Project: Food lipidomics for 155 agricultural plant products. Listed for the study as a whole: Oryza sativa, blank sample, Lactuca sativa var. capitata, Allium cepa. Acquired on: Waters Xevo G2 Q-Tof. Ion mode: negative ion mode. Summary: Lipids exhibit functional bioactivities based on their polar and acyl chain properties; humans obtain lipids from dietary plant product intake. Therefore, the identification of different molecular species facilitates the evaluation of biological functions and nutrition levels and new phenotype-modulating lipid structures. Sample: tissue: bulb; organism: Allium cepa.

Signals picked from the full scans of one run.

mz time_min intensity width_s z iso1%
320.714 1.91 4.6e2 4 - -
159.976 1.91 2.0e2 2 - -
134.866 1.91 1.7e2 2 - -
142.879 1.92 3.9e2 2 - -
144.922 1.92 2.8e2 2 - -
141.868 1.92 2.2e2 2 - -
263.886 1.92 5.0e2 2 - -
169.876 1.92 4.4e2 3 - -
162.839 1.92 4.3e2 2 - -
297.870 1.92 3.8e2 4 - -
174.951 1.93 5.0e2 1 - -
158.974 1.93 4.8e2 3 - -
303.942 1.93 1.9e2 3 - -
164.833 1.93 1.8e2 3 - -
197.806 1.94 5.4e2 3 - -
199.804 1.94 3.9e2 1 - -
671.458 1.94 3.8e2 3 - -
322.716 1.95 3.7e2 1 - -
694.445 1.95 2.5e2 3 - -
261.895 1.95 6.0e2 2 - -
257.816 1.95 5.4e2 6 - -
160.839 1.95 4.3e2 2 - -
670.446 1.96 3.5e2 1 - -
299.865 1.96 2.3e2 4 - -
303.938 1.96 3.6e2 3 - -
669.459 1.97 4.9e2 2 - -
123.055 1.97 4.8e2 2 - -
134.863 1.98 3.6e2 1 - -
162.839 1.98 2.3e2 5 - -
167.875 1.98 1.8e2 2 - -
263.894 1.98 2.8e2 2 - -
116.027 1.98 2.6e2 2 - -
485.282 1.99 2.4e2 1 - -
109.044 1.99 5.9e2 3 - -
255.821 2.00 4.3e2 8 - -
669.447 2.00 5.1e2 2 - -
197.807 2.01 5.9e2 2 - -
144.883 2.01 4.1e2 3 - -
339.921 2.01 2.7e2 4 - -
159.978 2.01 2.9e2 2 - -
136.054 2.01 2.3e2 3 - -
164.835 2.02 1.8e2 4 - -
174.955 2.02 2.6e2 2 - -
182.836 2.03 4.8e2 1 - -
107.024 2.03 2.0e2 2 - -
134.035 2.03 3.5e2 2 - -
263.889 2.04 4.8e2 2 - -
324.714 2.04 2.1e2 3 - -
200.859 2.04 1.8e2 3 - -
195.811 2.05 3.2e2 3 - -
341.914 2.05 2.3e2 2 - -
695.463 2.05 2.2e2 2 - -
109.040 2.06 6.1e2 9 - -
102.952 2.06 2.2e2 2 - -
174.952 2.06 2.1e2 3 - -
144.882 2.06 4.7e2 3 - -
142.888 2.06 1.8e2 2 - -
320.718 2.07 4.2e2 4 - -
142.883 2.07 2.4e2 3 - -
671.453 2.07 3.9e2 4 - -
137.007 2.08 2.4e2 1 - -
107.024 2.08 3.0e2 2 - -
693.444 2.08 2.0e2 1 - -
299.868 2.09 3.5e2 3 - -
255.821 2.09 5.8e2 3 - -
162.840 2.09 3.6e2 1 - -
187.860 2.09 2.6e2 2 - -
318.722 2.10 1.8e2 4 - -
257.820 2.10 4.8e2 7 - -
691.433 2.11 2.3e2 3 - -
670.457 2.11 4.1e2 3 - -
762.263 2.12 1.9e2 1 - -
148.052 2.12 1.7e2 4 - -
320.722 2.12 2.7e2 2 - -
195.811 2.14 4.7e2 5 - -
627.368 2.15 5.0e2 2 - -
613.362 2.15 3.6e2 4 - -
109.039 2.16 5.9e2 9 - -
724.355 2.16 2.8e2 4 - -
663.338 2.16 2.6e2 5 - -
169.877 2.16 1.7e2 4 - -
760.300 2.17 1.7e2 5 - -
602.335 2.19 3.6e2 5 - -
142.887 2.20 5.9e2 3 - -
303.938 2.20 5.0e2 5 - -
299.870 2.20 2.4e2 3 - -
158.978 2.21 5.0e2 5 - -
257.823 2.21 3.1e2 4 - -
297.860 2.22 2.4e2 3 - -
672.456 2.22 3.9e2 1 - -
146.882 2.22 1.9e2 3 - -
160.845 2.23 4.1e2 5 - -
195.813 2.23 3.8e2 6 - -
299.866 2.24 3.6e2 3 - -
136.052 2.24 2.2e2 2 - -
322.717 2.24 5.0e2 2 - -
220.850 2.24 3.1e2 3 - -
144.922 2.24 1.8e2 4 - -
223.840 2.25 3.0e2 4 - -
255.821 2.25 4.3e2 5 - -
